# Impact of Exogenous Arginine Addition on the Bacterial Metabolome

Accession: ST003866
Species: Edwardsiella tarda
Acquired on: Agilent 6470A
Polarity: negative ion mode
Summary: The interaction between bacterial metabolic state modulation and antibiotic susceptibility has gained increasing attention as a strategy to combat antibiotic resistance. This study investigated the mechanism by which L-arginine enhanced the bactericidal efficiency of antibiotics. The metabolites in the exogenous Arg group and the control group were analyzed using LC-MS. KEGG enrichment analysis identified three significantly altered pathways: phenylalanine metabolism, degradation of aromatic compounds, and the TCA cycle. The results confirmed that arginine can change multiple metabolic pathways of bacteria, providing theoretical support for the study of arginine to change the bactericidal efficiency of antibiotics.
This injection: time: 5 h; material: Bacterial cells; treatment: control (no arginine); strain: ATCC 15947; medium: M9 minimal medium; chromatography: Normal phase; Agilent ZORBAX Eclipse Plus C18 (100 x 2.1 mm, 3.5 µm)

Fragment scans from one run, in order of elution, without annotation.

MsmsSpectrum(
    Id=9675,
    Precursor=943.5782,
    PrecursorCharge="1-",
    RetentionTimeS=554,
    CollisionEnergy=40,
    ms2=[(78.9578,17),(196.0368,6),(267.2327,100),(268.2360,4),(464.2774,59),(465.2825,3),(478.2935,37)]
)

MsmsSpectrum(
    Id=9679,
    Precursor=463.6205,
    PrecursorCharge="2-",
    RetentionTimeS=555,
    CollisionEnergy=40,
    ms2=[(78.9578,8),(140.0107,4),(196.0373,9),(267.2330,100)]
)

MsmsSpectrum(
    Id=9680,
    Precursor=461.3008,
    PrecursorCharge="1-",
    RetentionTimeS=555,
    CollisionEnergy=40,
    ms2=[(64.9347,34),(78.9580,98),(123.9978,46),(194.0817,45),(267.2326,100),(348.7603,47),(441.7469,41)]
)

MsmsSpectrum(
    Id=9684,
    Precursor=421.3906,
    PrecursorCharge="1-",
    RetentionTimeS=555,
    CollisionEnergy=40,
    ms2=[(253.2174,100),(254.2203,6)]
)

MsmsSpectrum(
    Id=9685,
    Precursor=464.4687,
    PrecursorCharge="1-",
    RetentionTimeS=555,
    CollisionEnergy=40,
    ms2=[(78.9578,14),(140.0105,4),(196.0372,9),(267.2332,100)]
)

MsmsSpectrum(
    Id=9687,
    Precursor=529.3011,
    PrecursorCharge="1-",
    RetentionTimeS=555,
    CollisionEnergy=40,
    ms2=[(78.9578,27),(152.9946,23),(261.0645,4),(267.2328,100),(529.3040,55)]
)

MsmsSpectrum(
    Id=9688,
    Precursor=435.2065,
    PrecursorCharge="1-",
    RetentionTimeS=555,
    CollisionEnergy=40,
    ms2=[(78.9576,4),(110.9836,1),(167.0107,1),(167.0870,15),(205.1593,8),(229.0418,2),(267.2328,28),(268.2337,1),(419.1789,12),(420.1843,2),(435.2084,100)]
)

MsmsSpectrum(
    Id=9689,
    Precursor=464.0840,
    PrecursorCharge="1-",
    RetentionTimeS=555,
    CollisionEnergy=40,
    ms2=[(78.9578,14),(140.0106,4),(196.0372,8),(267.2330,100)]
)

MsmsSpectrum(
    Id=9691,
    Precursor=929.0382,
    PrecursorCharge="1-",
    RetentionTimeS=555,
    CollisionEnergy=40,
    ms2=[(78.9577,10),(140.0108,4),(196.0372,10),(267.2328,100),(464.2776,75)]
)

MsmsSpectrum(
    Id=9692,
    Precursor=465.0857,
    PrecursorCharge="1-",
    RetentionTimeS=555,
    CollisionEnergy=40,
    ms2=[(78.9578,16),(140.0107,5),(196.0373,10),(267.2337,100),(268.2362,15)]
)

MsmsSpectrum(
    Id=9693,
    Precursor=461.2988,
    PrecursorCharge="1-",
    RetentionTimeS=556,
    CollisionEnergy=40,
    ms2=[(70.9929,25),(78.9577,71),(96.9682,44),(154.8458,24),(194.0815,35),(211.1584,25),(263.9015,26),(267.2325,100)]
)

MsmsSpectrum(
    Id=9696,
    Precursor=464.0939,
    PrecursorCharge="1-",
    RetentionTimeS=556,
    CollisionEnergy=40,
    ms2=[(78.9578,16),(140.0108,5),(196.0372,8),(267.2330,100)]
)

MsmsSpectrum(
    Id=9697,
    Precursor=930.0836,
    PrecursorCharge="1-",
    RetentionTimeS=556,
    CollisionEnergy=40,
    ms2=[(78.9578,16),(140.0105,4),(196.0373,9),(267.2328,98),(268.2361,8),(464.2776,100),(465.2807,15)]
)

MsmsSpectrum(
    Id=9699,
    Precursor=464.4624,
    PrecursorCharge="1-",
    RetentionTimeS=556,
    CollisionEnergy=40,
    ms2=[(78.9578,14),(140.0106,5),(196.0373,9),(267.2332,100),(268.2363,4)]
)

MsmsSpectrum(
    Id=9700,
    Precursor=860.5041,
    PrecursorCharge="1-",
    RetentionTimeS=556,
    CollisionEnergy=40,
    ms2=[(78.9578,22),(140.0104,4),(196.0371,9),(227.2010,47),(227.2250,4),(267.2328,100),(395.2193,30),(464.2774,93),(465.2819,5)]
)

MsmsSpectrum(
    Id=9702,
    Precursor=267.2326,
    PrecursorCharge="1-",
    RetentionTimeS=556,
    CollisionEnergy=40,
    ms2=[(220.8286,1),(267.2330,100)]
)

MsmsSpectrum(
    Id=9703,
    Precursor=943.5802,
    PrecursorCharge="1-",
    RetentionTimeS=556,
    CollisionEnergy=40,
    ms2=[(78.9578,16),(196.0372,5),(210.0523,4),(267.2328,100),(268.2365,4),(464.2774,54),(478.2933,39)]
)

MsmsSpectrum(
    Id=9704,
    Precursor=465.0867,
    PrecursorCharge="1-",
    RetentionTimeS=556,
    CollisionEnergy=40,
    ms2=[(78.9578,16),(140.0107,5),(196.0373,11),(267.2332,100),(268.2363,47)]
)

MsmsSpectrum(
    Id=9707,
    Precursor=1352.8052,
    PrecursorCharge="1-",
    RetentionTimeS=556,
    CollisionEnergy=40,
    ms2=[(111.9688,7),(196.0375,8),(218.7544,16),(218.7748,21),(218.7950,14),(253.2169,21),(267.2322,100),(268.2370,32),(421.2360,15),(464.2778,84),(465.2824,49),(696.8696,6),(986.7791,8)]
)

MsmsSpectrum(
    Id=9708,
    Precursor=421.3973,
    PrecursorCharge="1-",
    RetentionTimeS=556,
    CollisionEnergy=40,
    ms2=[(78.9578,4),(110.9840,3),(253.2175,100),(254.2204,7)]
)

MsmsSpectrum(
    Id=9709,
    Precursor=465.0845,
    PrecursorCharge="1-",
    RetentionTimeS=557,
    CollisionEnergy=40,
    ms2=[(78.9578,14),(140.0106,5),(196.0372,10),(267.2336,100),(268.2361,18)]
)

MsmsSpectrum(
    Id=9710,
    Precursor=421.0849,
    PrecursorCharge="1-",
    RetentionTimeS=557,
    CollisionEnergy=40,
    ms2=[(78.9577,4),(253.2174,100),(254.2207,4)]
)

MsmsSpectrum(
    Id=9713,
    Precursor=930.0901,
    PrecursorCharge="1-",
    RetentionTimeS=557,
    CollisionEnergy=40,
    ms2=[(78.9578,13),(140.0106,4),(196.0374,9),(267.2329,100),(268.2362,10),(464.2777,85),(465.2811,11)]
)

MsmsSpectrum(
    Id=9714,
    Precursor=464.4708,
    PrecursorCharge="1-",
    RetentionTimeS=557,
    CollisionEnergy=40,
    ms2=[(78.9578,13),(140.0106,4),(196.0373,9),(267.2331,100),(268.2361,4)]
)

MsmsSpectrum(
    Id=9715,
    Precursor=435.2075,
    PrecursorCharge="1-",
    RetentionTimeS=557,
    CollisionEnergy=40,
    ms2=[(78.9575,5),(110.9832,3),(167.0098,2),(167.0866,17),(185.0194,2),(205.1591,8),(267.2326,45),(268.2330,1),(405.1636,1),(419.1782,15),(435.2076,100)]
)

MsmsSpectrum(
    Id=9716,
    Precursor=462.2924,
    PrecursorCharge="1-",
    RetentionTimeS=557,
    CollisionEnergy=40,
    ms2=[(78.9577,85),(96.9682,100),(122.0000,16),(140.0104,19),(175.1659,7),(183.8539,7),(194.0836,17),(202.8303,7),(227.1996,11),(265.2170,23),(267.2336,60),(295.2640,29),(312.0838,8)]
)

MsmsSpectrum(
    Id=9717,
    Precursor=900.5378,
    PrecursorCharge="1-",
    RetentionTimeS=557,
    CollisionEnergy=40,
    ms2=[(78.9578,18),(114.0508,4),(154.0261,4),(181.9373,4),(206.1419,4),(210.0538,8),(224.7671,5),(224.7885,6),(253.2172,76),(267.2325,100),(281.2458,4),(349.0815,4),(421.0902,4),(421.2359,46),(464.2843,7),(478.2935,91),(479.3004,8)]
)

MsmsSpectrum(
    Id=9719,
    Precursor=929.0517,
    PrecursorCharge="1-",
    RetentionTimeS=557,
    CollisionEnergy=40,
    ms2=[(78.9578,13),(140.0108,5),(196.0372,8),(267.2328,100),(464.2776,93)]
)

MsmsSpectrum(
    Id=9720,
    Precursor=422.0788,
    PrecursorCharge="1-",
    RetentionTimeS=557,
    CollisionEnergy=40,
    ms2=[(78.9578,9),(110.9840,7),(167.0105,5),(185.0212,4),(253.2173,100),(254.2206,77)]
)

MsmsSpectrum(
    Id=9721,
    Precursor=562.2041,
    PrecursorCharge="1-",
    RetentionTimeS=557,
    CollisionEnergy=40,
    ms2=[(78.9578,100),(96.9683,9),(97.9302,17),(113.9252,8),(119.9842,5),(139.9646,16),(152.9947,73),(176.8888,17),(177.8969,21),(178.9039,7),(179.8423,5),(194.8997,33),(219.8465,8),(219.8721,23),(233.9230,8),(253.2189,12),(267.2330,43),(269.7334,6),(421.2348,10),(511.4334,5),(526.1854,10),(562.2078,78)]
)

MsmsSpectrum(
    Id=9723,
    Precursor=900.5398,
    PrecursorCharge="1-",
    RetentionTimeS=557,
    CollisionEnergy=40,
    ms2=[(64.0055,3),(78.9579,20),(152.9949,3),(154.0265,3),(210.0529,7),(253.2169,76),(262.1224,4),(267.2324,100),(268.2373,7),(281.2484,8),(287.0485,3),(421.2364,46),(478.2924,86),(479.2988,5)]
)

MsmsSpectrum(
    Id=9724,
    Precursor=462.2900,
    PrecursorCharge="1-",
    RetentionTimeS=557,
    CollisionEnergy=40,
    ms2=[(78.9578,89),(96.9683,100),(122.0006,13),(140.0103,26),(166.1636,6),(194.0811,12),(227.2014,18),(265.2179,9),(267.2328,47),(295.2653,29),(351.2083,6),(395.2183,10),(400.2186,7)]
)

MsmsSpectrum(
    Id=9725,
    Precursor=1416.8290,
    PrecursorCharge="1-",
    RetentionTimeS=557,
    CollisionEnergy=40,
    ms2=[(140.0105,5),(196.0367,9),(218.7637,7),(218.7855,3),(267.2326,100),(268.2367,4),(464.2771,49),(951.5466,42),(952.5563,4)]
)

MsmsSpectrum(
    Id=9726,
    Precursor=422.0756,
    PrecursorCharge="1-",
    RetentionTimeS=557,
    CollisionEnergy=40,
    ms2=[(78.9578,10),(110.9839,7),(167.0105,6),(185.0211,4),(253.2176,100),(254.2207,73)]
)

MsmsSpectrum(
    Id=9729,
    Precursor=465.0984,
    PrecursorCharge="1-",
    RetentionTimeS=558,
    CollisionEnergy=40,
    ms2=[(78.9578,13),(140.0106,4),(196.0373,11),(267.2330,100),(268.2362,57)]
)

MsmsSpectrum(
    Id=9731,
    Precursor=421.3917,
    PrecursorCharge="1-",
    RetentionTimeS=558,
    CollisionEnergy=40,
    ms2=[(78.9578,6),(110.9840,5),(167.0104,5),(253.2174,100),(254.2203,5)]
)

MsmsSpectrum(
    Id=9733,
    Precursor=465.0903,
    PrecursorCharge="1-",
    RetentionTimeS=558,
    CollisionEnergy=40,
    ms2=[(78.9578,14),(140.0106,6),(196.0373,11),(267.2334,100),(268.2364,47)]
)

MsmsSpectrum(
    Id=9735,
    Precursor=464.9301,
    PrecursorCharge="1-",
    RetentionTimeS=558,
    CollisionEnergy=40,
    ms2=[(78.9578,18),(140.0107,5),(196.0374,9),(267.2328,100),(268.2363,13)]
)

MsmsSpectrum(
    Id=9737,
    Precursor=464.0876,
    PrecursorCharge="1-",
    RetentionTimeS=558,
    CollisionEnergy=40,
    ms2=[(78.9578,11),(140.0108,5),(196.0374,9),(217.8386,3),(267.2331,100)]
)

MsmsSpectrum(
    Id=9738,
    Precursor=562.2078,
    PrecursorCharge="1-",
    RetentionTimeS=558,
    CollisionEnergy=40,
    ms2=[(78.9578,100),(97.9302,10),(113.9244,11),(139.9651,15),(152.9949,77),(176.8896,12),(177.8959,12),(194.8992,26),(217.7711,11),(217.8026,17),(217.8392,43),(217.8743,11),(218.2704,11),(253.2178,32),(255.2348,10),(267.2332,30),(562.2134,54)]
)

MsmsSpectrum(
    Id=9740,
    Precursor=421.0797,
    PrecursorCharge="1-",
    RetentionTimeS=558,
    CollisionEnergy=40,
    ms2=[(78.9578,8),(110.9840,7),(167.0105,7),(253.2175,100)]
)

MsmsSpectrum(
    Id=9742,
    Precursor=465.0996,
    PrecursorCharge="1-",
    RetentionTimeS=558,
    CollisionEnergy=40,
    ms2=[(78.9578,35),(140.0107,9),(196.0373,12),(267.2331,100),(268.2364,66)]
)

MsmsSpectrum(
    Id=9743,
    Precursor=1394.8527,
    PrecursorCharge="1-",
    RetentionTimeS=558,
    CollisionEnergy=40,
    ms2=[(140.0105,4),(196.0372,8),(253.2171,3),(267.2327,100),(267.2656,3),(268.2347,4),(464.2777,98),(464.3540,3),(465.2799,5),(908.5050,3)]
)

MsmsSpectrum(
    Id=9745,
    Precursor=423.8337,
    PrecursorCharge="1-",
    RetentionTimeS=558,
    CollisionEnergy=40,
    ms2=[(78.9578,15),(110.9840,10),(167.0104,7),(168.0146,3),(169.0152,4),(227.2012,13),(253.2172,59),(254.2206,51),(255.2235,100),(256.2260,6)]
)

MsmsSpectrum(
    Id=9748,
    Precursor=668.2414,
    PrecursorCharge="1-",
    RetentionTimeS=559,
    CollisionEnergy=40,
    ms2=[(78.9578,20),(112.9843,14),(115.9197,4),(152.9951,7),(196.0376,14),(224.7722,5),(267.2327,100),(268.2356,6),(437.9907,4),(464.2787,55),(465.2818,5),(532.2667,19)]
)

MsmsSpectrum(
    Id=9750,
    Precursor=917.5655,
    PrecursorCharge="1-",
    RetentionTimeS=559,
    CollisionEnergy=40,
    ms2=[(78.9578,26),(140.0107,8),(196.0374,17),(218.0440,6),(255.2329,91),(256.2355,4),(267.2330,100),(268.2359,5),(452.2783,77),(453.2798,3),(464.2780,87),(465.2815,4)]
)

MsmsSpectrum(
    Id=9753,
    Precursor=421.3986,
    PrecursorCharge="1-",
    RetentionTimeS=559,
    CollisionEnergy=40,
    ms2=[(78.9578,8),(110.9840,7),(167.0105,8),(253.2175,100),(254.2207,5)]
)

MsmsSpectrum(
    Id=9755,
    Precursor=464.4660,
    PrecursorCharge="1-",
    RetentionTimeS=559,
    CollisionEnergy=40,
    ms2=[(78.9578,12),(140.0107,4),(196.0373,9),(267.2331,100),(268.2362,7)]
)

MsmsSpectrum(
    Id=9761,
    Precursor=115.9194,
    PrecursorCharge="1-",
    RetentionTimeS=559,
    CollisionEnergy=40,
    ms2=[(99.9246,31),(100.9246,1),(115.9197,100)]
)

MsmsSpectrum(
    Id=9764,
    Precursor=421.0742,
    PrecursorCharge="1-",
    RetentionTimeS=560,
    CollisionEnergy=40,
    ms2=[(78.9578,9),(110.9840,7),(167.0106,9),(253.2174,100)]
)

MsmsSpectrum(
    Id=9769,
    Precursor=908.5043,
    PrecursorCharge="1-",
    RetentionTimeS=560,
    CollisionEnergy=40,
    ms2=[(78.9578,24),(110.9838,3),(140.0107,4),(167.0101,8),(196.0370,9),(218.8930,9),(253.2170,59),(255.2337,7),(256.2358,7),(267.2328,100),(268.2350,4),(421.2356,35),(452.2791,4),(453.2818,4),(454.2851,4),(464.2775,75),(908.4996,9)]
)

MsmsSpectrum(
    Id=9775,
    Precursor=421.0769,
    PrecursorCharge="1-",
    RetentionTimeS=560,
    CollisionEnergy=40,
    ms2=[(78.9578,11),(110.9839,8),(167.0104,9),(253.2173,100),(254.2204,3)]
)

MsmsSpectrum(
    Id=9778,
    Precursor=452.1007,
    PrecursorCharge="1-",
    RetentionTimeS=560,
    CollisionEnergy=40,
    ms2=[(78.9578,12),(140.0107,4),(196.0374,8),(255.2329,100)]
)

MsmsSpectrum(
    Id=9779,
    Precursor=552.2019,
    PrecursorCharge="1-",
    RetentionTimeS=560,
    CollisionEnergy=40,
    ms2=[(78.9578,100),(96.9681,6),(99.9244,16),(114.9479,9),(115.9194,13),(141.9591,14),(150.9789,4),(152.9947,58),(178.8835,16),(179.8913,22),(180.8989,9),(181.9064,4),(196.8940,26),(204.9236,4),(235.9171,6),(255.2326,26),(409.2364,8),(475.1538,4),(492.1557,5),(516.1828,10),(534.1925,10),(552.2034,80)]
)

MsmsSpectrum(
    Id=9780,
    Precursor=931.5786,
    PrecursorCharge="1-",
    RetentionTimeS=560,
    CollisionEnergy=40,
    ms2=[(78.9578,24),(140.0110,7),(196.0373,12),(214.0488,5),(253.2172,6),(255.2326,80),(256.2365,4),(267.2327,17),(268.2357,7),(281.2483,100),(282.2516,5),(421.2384,4),(452.2780,66),(464.2786,6),(465.2824,6),(466.2867,6),(478.2933,73),(479.2971,5)]
)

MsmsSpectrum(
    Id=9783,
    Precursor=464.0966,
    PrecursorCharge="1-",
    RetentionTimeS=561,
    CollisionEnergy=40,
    ms2=[(78.9578,11),(140.0107,4),(196.0372,9),(267.2329,100),(268.2365,3)]
)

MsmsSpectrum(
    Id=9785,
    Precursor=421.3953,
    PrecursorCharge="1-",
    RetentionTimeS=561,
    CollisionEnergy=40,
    ms2=[(78.9578,10),(110.9840,8),(167.0104,10),(253.2173,100),(254.2205,5)]
)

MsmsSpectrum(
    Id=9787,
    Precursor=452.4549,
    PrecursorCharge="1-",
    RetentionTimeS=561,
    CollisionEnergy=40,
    ms2=[(78.9578,15),(140.0107,4),(196.0372,9),(255.2329,100),(256.2360,6)]
)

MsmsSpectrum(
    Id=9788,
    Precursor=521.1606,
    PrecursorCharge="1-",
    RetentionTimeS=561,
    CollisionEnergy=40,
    ms2=[(78.9578,93),(99.9245,16),(110.9840,12),(112.9843,27),(115.9194,22),(116.9274,14),(140.0112,6),(152.9947,18),(178.8834,30),(179.8911,35),(180.8999,11),(193.9070,43),(194.9148,20),(196.0368,11),(196.8942,38),(248.9597,11),(249.9345,6),(255.2328,45),(256.2362,99),(452.2783,6),(453.2815,90),(521.1613,100)]
)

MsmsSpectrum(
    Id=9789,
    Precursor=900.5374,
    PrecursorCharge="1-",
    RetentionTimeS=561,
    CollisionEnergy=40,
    ms2=[(78.9577,12),(110.9841,4),(167.0102,4),(253.2170,39),(267.2324,11),(281.2481,100),(421.2353,30),(478.2925,71)]
)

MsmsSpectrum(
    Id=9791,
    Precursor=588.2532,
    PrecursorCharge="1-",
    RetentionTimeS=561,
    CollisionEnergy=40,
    ms2=[(78.9577,20),(112.9842,24),(140.0105,6),(152.9945,4),(180.9730,4),(196.0372,18),(248.9605,10),(255.2010,4),(255.2325,100),(256.2369,4),(267.2318,3),(316.9474,5),(452.2779,66),(453.2850,3),(520.2637,18)]
)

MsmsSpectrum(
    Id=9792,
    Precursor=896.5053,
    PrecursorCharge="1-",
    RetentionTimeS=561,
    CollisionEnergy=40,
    ms2=[(78.9578,26),(110.9841,6),(140.0104,5),(167.0106,6),(196.0372,9),(253.2171,57),(255.2327,100),(256.2365,3),(421.2354,37),(452.2779,73),(453.2831,3),(896.5090,8)]
)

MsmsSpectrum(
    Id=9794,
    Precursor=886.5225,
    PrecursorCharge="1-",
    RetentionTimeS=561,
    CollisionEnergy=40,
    ms2=[(78.9578,19),(110.9838,3),(140.0099,3),(167.0103,3),(196.0373,8),(253.2170,43),(267.2327,100),(268.2358,4),(421.2357,31),(464.2776,88),(465.2782,3)]
)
